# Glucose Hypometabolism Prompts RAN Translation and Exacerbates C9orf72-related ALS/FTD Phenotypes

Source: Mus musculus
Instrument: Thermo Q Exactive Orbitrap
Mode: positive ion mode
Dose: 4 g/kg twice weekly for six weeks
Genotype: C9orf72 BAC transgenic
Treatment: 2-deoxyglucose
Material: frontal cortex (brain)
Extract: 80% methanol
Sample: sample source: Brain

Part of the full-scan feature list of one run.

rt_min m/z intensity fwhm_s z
2.69 128.107 2.4e5 25 -
2.69 218.211 1.8e5 17 -
2.69 133.085 1.0e5 9 -
2.69 233.078 8.6e4 8 -
2.69 185.128 4.4e4 24 -
2.69 306.278 4.3e4 25 -
2.69 182.138 4.0e4 12 -
2.71 137.107 9.0e4 24 -
2.71 177.112 8.8e4 9 -
2.71 256.155 7.5e4 9 -
2.71 117.102 6.0e4 175 -
2.74 183.112 1.4e5 15 -
2.74 492.242 8.0e4 12 -
2.74 204.105 5.9e4 11 -
2.74 157.133 4.2e4 175 -
2.74 412.252 3.5e4 8 -
2.74 145.076 3.4e4 8 -
2.76 123.091 8.5e4 23 -
2.76 186.221 7.8e4 25 -
2.76 246.221 7.3e4 27 -
2.76 400.216 6.3e4 11 -
2.76 130.122 5.6e4 17 -
2.76 150.091 4.9e4 45 -
2.76 178.089 4.7e4 7 -
2.76 187.107 4.4e4 24 -
2.76 322.184 3.4e4 12 -
2.76 231.119 3.4e4 9 -
2.78 125.107 5.7e5 15 1
2.78 172.096 2.4e5 9 -
2.78 149.074 7.9e4 12 -
2.78 301.118 3.4e4 11 -
2.80 183.149 1.6e5 15 -
2.80 279.136 1.2e5 13 -
2.80 170.117 9.5e4 42 -
2.80 244.034 7.8e4 8 -
2.80 226.083 5.1e4 8 -
2.80 210.184 3.8e4 36 -
2.80 175.107 3.7e4 11 -
2.80 203.007 3.5e4 7 -
2.80 182.092 3.4e4 8 -
2.83 139.086 1.4e5 16 -
2.83 448.216 7.1e4 11 -
2.83 234.221 6.9e4 27 -
2.83 317.188 6.6e4 12 -
2.83 133.076 6.0e4 16 -
2.83 229.141 5.6e4 13 -
2.83 338.216 3.9e4 8 -
2.85 189.073 5.0e5 8 -
2.85 169.075 3.9e4 12 -
2.87 110.060 1.7e5 12 -
2.87 279.169 1.3e5 9 -
2.87 227.174 9.9e4 13 -
2.87 226.216 7.8e4 35 -
2.87 173.128 7.0e4 9 -
2.87 376.188 5.9e4 8 -
2.87 140.081 4.6e4 12 -
2.87 316.196 3.4e4 8 -
2.89 228.137 3.1e5 13 -
2.89 200.200 2.7e5 15 1
2.89 172.205 1.6e5 15 -
2.89 266.172 1.5e5 7 -
2.89 134.081 1.5e5 11 -
2.89 356.190 1.3e5 7 -
2.89 183.076 1.2e5 9 -
2.89 305.151 9.2e4 8 -
2.89 298.200 6.4e4 12 -
2.89 622.362 5.7e4 8 -
2.89 142.159 5.5e4 16 -
2.89 326.231 4.8e4 9 -
2.89 280.138 4.4e4 7 -
2.89 214.216 4.0e4 25 -
2.89 182.081 3.9e4 16 -
2.89 199.143 3.8e4 43 -
2.91 111.091 5.3e5 8 -
2.91 226.179 3.8e5 5 1
2.91 169.133 3.0e5 9 1
2.91 308.257 2.4e5 23 1
2.91 245.185 2.3e5 5 -
2.91 220.205 2.2e5 20 1
2.91 516.297 2.1e5 9 1
2.91 165.102 2.0e5 9 -
2.91 534.309 1.5e5 7 1
2.91 89.059 1.5e5 8 -
2.91 133.085 1.5e5 7 -
2.91 112.075 1.5e5 9 -
2.91 578.336 1.3e5 5 -
2.91 252.158 1.2e5 8 -
2.91 144.101 1.2e5 44 -
2.91 142.086 1.2e5 25 -
2.91 302.242 1.1e5 7 -
2.91 404.190 1.1e5 5 -
2.91 184.169 9.9e4 62 -
2.91 278.247 9.7e4 25 1
2.91 120.080 9.6e4 13 -
2.91 189.052 9.0e4 5 -
2.91 232.205 8.4e4 16 -
2.91 167.154 7.1e4 13 -
2.91 248.200 6.7e4 21 -
2.91 159.082 6.6e4 5 -
2.91 287.232 6.0e4 7 -
2.91 246.205 5.9e4 27 -
2.91 174.112 5.7e4 15 -
2.91 288.216 5.5e4 7 -
2.91 181.133 5.1e4 15 -
2.91 202.143 4.7e4 13 -
2.91 255.169 4.7e4 8 -
2.91 208.205 4.7e4 21 -
2.91 258.205 4.5e4 31 -
2.91 212.129 4.5e4 5 -
2.91 306.241 4.4e4 20 -
2.91 402.283 4.3e4 8 -
2.91 316.211 4.2e4 11 -
2.91 388.268 4.1e4 8 -
2.91 133.072 3.7e4 161 -
2.91 300.215 3.7e4 12 -
2.91 258.242 3.6e4 15 -
2.91 180.174 3.6e4 15 -
2.91 242.211 3.4e4 36 -
2.94 323.108 2.1e5 7 -
2.94 480.276 1.4e5 9 1
2.94 538.279 1.1e5 9 1
2.94 227.138 9.8e4 9 -
2.94 498.287 9.0e4 9 -
2.94 267.131 8.4e4 7 -
2.94 262.215 8.3e4 20 -
2.94 342.237 7.2e4 7 -
2.94 234.184 6.0e4 27 -
2.94 241.165 4.9e4 8 -
2.94 164.073 3.7e4 7 -
2.94 196.132 3.6e4 21 -
2.94 286.200 3.5e4 8 -
2.94 181.096 3.4e4 70 -
2.96 323.224 2.4e5 7 -
2.96 490.284 1.9e5 9 1
2.96 230.174 1.4e5 12 -
2.96 294.242 9.7e4 37 -
2.96 332.242 5.4e4 7 -
2.96 353.231 5.3e4 8 -
2.96 248.163 4.6e4 15 -
2.96 202.107 4.4e4 32 -
2.96 238.143 4.0e4 25 -
2.96 560.260 3.4e4 9 -
2.98 217.106 1.0e5 36 -
2.98 318.226 5.3e4 11 -
2.98 218.189 4.8e4 29 -
2.98 281.094 4.1e4 9 -
2.98 312.164 3.7e4 8 -
2.98 267.126 3.5e4 16 -
3.00 142.097 3.8e4 22 -
3.07 243.098 5.2e4 14 -
3.11 362.252 1.1e5 35 1
3.14 446.258 1.2e5 18 1
3.16 299.099 5.0e4 26 -
3.18 231.169 8.7e4 53 -
3.22 298.096 3.9e5 29 -
3.22 123.049 1.1e5 9 -
3.22 260.185 9.4e4 47 -
3.22 151.086 7.3e4 94 -
3.28 184.060 2.3e5 20 -
3.28 123.050 1.7e5 7 -
3.33 219.173 5.4e5 46 1
3.33 120.065 1.1e5 10 -
3.33 159.112 9.9e4 65 -
3.33 79.021 5.4e4 21 -
3.33 199.990 3.6e4 12 -
3.33 204.174 3.4e4 62 -
3.35 122.547 4.3e4 30 -
3.35 94.065 3.5e4 159 -
3.37 220.169 1.1e5 80 -
3.37 140.143 4.4e4 37 -
3.37 237.203 3.6e4 36 -
3.39 186.185 1.1e5 74 -
3.39 276.026 6.7e4 15 -
3.39 155.053 6.5e4 60 -
3.39 281.229 6.3e4 53 -
3.39 400.243 4.6e4 168 -
3.39 127.050 3.5e4 147 -
3.39 84.044 3.4e4 162 -
3.41 123.050 3.8e5 11 -
3.41 131.118 5.3e4 33 -
3.41 174.185 3.7e4 28 -
3.43 120.065 1.2e5 9 -
3.45 119.060 1.9e5 20 -
3.45 172.169 1.2e5 93 -
3.45 79.041 8.0e4 19 -
3.49 280.226 3.4e5 53 -
3.49 192.174 2.1e5 31 1
3.49 144.065 1.3e5 26 -
3.51 161.091 5.0e5 20 1
3.51 236.200 2.1e5 39 -
3.51 139.122 8.0e4 28 -
3.51 278.210 7.8e4 68 -
3.51 185.091 4.4e4 52 -
3.51 211.126 4.2e4 34 -
3.53 273.166 1.0e5 8 -
3.55 144.174 1.5e5 24 -
3.55 154.086 5.2e4 94 -
3.55 97.039 3.9e4 155 -
3.55 152.143 3.4e4 25 -
3.57 296.098 3.3e5 33 1
